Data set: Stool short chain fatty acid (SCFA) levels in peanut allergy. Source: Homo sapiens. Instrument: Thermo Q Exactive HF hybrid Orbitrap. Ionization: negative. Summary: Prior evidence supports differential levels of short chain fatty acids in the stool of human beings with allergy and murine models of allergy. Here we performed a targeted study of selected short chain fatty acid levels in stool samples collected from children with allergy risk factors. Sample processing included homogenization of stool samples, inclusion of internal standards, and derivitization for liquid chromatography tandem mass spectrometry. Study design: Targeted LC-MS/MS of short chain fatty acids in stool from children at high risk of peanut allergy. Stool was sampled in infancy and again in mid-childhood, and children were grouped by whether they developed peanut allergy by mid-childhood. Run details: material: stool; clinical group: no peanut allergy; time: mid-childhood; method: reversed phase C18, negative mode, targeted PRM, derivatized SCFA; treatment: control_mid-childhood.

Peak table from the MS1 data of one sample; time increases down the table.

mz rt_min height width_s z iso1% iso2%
188.0668 5.08 1.7e4 3 - - -
295.1052 5.08 1.7e4 6 - - -
171.0305 5.08 1.7e4 5 - - -
344.1114 5.08 1.6e4 2 - - -
324.1216 5.08 1.5e4 4 - - -
255.1099 5.08 1.5e4 3 - - -
228.0522 5.08 1.5e4 4 - - -
195.0598 5.08 1.4e4 2 - - -
260.1154 5.09 2.4e4 49 - - -
330.1322 5.09 1.8e4 7 - - -
243.0886 5.09 1.7e4 3 - - -
174.0513 5.09 1.6e4 3 - - -
173.0228 5.09 1.6e4 9 - - -
215.0785 5.09 1.5e4 9 - - -
329.1007 5.09 1.4e4 5 - - -
202.9285 5.10 1.2e4 3 - - -
287.1263 5.10 1.4e4 5 - - -
208.9328 5.10 2.0e4 2 - - -
279.0736 5.10 1.8e4 7 - - -
226.0467 5.10 1.7e4 4 - - -
340.1162 5.10 1.7e4 7 - - -
272.1155 5.10 1.5e4 2 - - -
294.1112 5.10 1.5e4 8 - - -
303.1212 5.11 2.6e4 69 - - -
269.0794 5.11 2.1e4 52 - - -
188.0671 5.11 2.0e4 3 - - -
358.1273 5.11 1.5e4 3 - - -
306.0846 5.11 1.5e4 4 - - -
228.9633 5.11 1.4e4 7 - - -
219.0997 5.11 1.3e4 1 - - -
161.0557 5.11 2.1e4 2 - - -
192.0601 5.11 1.4e4 6 - - -
214.0465 5.12 1.8e4 8 - - -
259.8162 5.12 1.8e4 2 - - -
164.8353 5.12 1.5e4 2 - - -
194.0452 5.12 1.2e4 2 - - -
210.9401 5.12 1.2e4 9 - - -
240.0625 5.13 1.6e4 3 - - -
182.0468 5.13 1.7e4 2 - - -
229.9158 5.13 1.1e4 3 - - -
158.0561 5.14 2.9e4 2 - - -
297.1106 5.14 2.3e4 6 - - -
273.0743 5.14 2.0e4 5 - - -
203.0761 5.14 1.7e4 5 - - -
212.9825 5.14 1.7e4 12 - - -
244.0947 5.14 1.6e4 3 - - -
213.0547 5.14 1.6e4 2 - - -
284.1002 5.14 1.5e4 3 - - -
333.0956 5.14 1.4e4 5 - - -
161.0554 5.14 1.4e4 3 - - -
156.0769 5.14 1.2e4 8 - - -
171.0767 5.14 1.2e4 2 - - -
275.9061 5.14 1.5e4 16 - - -
223.9787 5.14 1.1e4 2 - - -
167.8359 5.15 2.1e4 18 - - -
219.0997 5.16 1.5e4 7 - - -
325.1169 5.16 1.2e4 3 - - -
349.9376 5.17 1.4e4 3 - - -
204.9343 5.17 1.4e4 7 - - -
360.1055 5.17 2.0e4 9 - - -
318.0958 5.17 1.5e4 3 - - -
245.1155 5.17 1.5e4 4 - - -
202.9285 5.17 1.5e4 8 - - -
300.9023 5.17 1.4e4 7 - - -
229.9369 5.17 1.4e4 3 - - -
171.0192 5.17 1.2e4 2 - - -
158.0561 5.17 2.7e4 4 - - -
205.0839 5.17 1.9e4 15 - - -
188.0667 5.17 1.7e4 2 - - -
330.1322 5.17 1.6e4 10 - - -
150.0299 5.17 1.6e4 3 - - -
223.0471 5.17 1.5e4 7 - - -
239.1050 5.17 1.4e4 2 - - -
250.0580 5.17 1.3e4 2 - - -
239.0683 5.17 1.3e4 1 - - -
249.1104 5.17 1.1e4 3 - - -
180.9574 5.18 1.4e4 6 - - -
161.0557 5.18 1.3e4 2 - - -
222.0518 5.18 1.3e4 2 - - -
245.0680 5.18 1.5e4 3 - - -
160.8918 5.18 1.5e4 22 - - -
218.9456 5.19 1.5e4 8 - - -
156.8940 5.19 1.3e4 4 - - -
378.9187 5.19 1.8e4 14 - - -
228.9633 5.19 1.6e4 11 - - -
196.8940 5.19 1.4e4 6 - - -
394.8912 5.19 1.4e4 4 - - -
275.1264 5.19 1.4e4 2 - - -
223.9787 5.19 1.1e4 3 - - -
235.0947 5.20 1.6e4 2 - - -
225.0548 5.20 1.2e4 2 - - -
154.8976 5.20 1.1e4 3 - - -
427.1475 5.21 2.4e4 5 - - -
171.9571 5.21 2.3e4 76 - - -
161.0553 5.21 1.7e4 4 - - -
223.0735 5.21 1.6e4 5 - - -
292.0691 5.21 1.5e4 3 - - -
226.0579 5.21 1.4e4 5 - - -
206.0759 5.21 1.4e4 3 - - -
270.0846 5.21 1.3e4 2 - - -
256.0688 5.21 1.3e4 2 - - -
171.0305 5.21 1.2e4 2 - - -
284.0902 5.22 1.7e4 15 - - -
321.0954 5.22 1.6e4 4 - - -
346.1269 5.22 1.4e4 2 - - -
334.1159 5.22 1.2e4 6 - - -
205.9373 5.22 2.1e4 10 - - -
253.0578 5.22 1.7e4 10 - - -
164.8353 5.22 1.6e4 19 - - -
182.8993 5.22 1.5e4 6 - - -
199.9208 5.22 1.4e4 5 - - -
163.0697 5.22 1.3e4 4 - - -
153.8677 5.22 1.2e4 2 - - -
163.8965 5.22 2.0e4 20 - - -
169.8328 5.22 1.8e4 9 - - -
288.1217 5.23 1.2e4 3 - - -
259.8163 5.24 1.4e4 3 - - -
268.0689 5.24 1.6e4 9 - - -
349.9375 5.24 1.4e4 2 - - -
203.0337 5.24 1.3e4 7 - - -
188.0823 5.25 1.7e4 5 - - -
190.8878 5.25 1.7e4 8 - - -
188.0667 5.25 1.6e4 4 - - -
226.0580 5.25 1.3e4 3 - - -
226.0467 5.25 1.2e4 4 - - -
235.0947 5.25 2.9e4 12 - - -
158.0551 5.25 2.5e4 16 - - -
270.0998 5.25 1.9e4 17 - - -
192.0602 5.25 1.9e4 4 - - -
344.1114 5.25 1.9e4 14 - - -
243.0886 5.25 1.9e4 4 - - -
267.1100 5.25 1.8e4 3 - - -
163.0271 5.25 1.7e4 3 - - -
238.0832 5.25 1.6e4 9 - - -
309.0954 5.25 1.5e4 5 - - -
225.0549 5.25 1.4e4 2 - - -
216.0624 5.27 1.5e4 5 - - -
261.8511 5.27 1.7e4 16 - - -
214.0388 5.27 1.6e4 3 - - -
237.8879 5.28 1.5e4 10 - - -
218.0336 5.28 1.5e4 3 - - -
251.0898 5.28 1.5e4 6 - - -
158.0562 5.28 2.5e4 15 - - -
315.1213 5.28 2.1e4 31 - - -
161.0557 5.28 2.0e4 3 - - -
163.0265 5.28 2.0e4 25 - - -
221.0789 5.28 2.0e4 11 - - -
257.0893 5.28 1.9e4 8 - - -
193.0362 5.28 1.8e4 2 - - -
272.0903 5.28 1.8e4 9 - - -
245.1155 5.28 1.6e4 3 - - -
335.1112 5.28 1.6e4 4 - - -
173.0228 5.28 1.6e4 5 - - -
331.1163 5.28 1.4e4 2 - - -
290.1010 5.28 1.3e4 2 - - -
154.9227 5.28 1.7e4 17 - - -
186.0435 5.28 1.6e4 27 - - -
263.0041 5.28 1.6e4 2 - - -
273.0743 5.28 1.5e4 5 - - -
265.1055 5.28 1.5e4 4 - - -
227.9665 5.29 1.7e4 6 - - -
223.0736 5.29 1.4e4 2 - - -
215.1047 5.29 1.3e4 3 - - -
347.1111 5.30 2.1e4 7 - - -
239.1050 5.30 1.6e4 5 - - -
170.0119 5.30 1.5e4 12 - - -
214.0466 5.30 1.4e4 2 - - -
171.0767 5.30 1.5e4 2 - - -
399.0536 5.31 3.7e4 5 - - -
248.0869 5.31 2.2e4 5 - - -
326.0743 5.31 3.1e4 5 - - -
182.9210 5.31 2.7e4 8 - - -
323.0345 5.31 1.9e4 4 - - -
300.0587 5.31 1.5e4 4 - - -
189.9232 5.31 1.1e4 3 - - -
408.0013 5.32 4.2e4 4 - - -
271.9211 5.32 2.1e4 53 - - -
227.7934 5.32 1.9e4 37 - - -
194.0452 5.32 1.3e4 3 - - -
301.0523 5.32 3.6e4 6 - - -
363.0037 5.32 2.7e4 5 - - -
361.0556 5.32 2.4e4 5 - - -
230.0781 5.32 2.0e4 2 - - -
383.0282 5.32 1.8e4 4 - - -
259.8163 5.32 1.3e4 3 - - -
387.9439 5.32 1.3e4 2 - - -
393.0369 5.32 4.5e4 5 - - -
264.0859 5.32 4.3e4 5 - - -
381.0147 5.32 2.9e4 5 - - -
246.0760 5.32 1.8e4 4 - - -
377.0592 5.32 1.7e4 4 - - -
310.0919 5.32 1.6e4 2 - - -
300.9023 5.32 1.3e4 4 - - -
262.0710 5.33 3.3e4 6 - - -
199.0832 5.33 2.0e4 3 - - -
188.0664 5.33 1.4e4 4 - - -
245.1155 5.33 1.4e4 3 - - -
182.8994 5.34 1.4e4 3 - - -
248.0914 5.34 1.3e4 3 - - -
283.1055 5.34 1.4e4 2 - - -
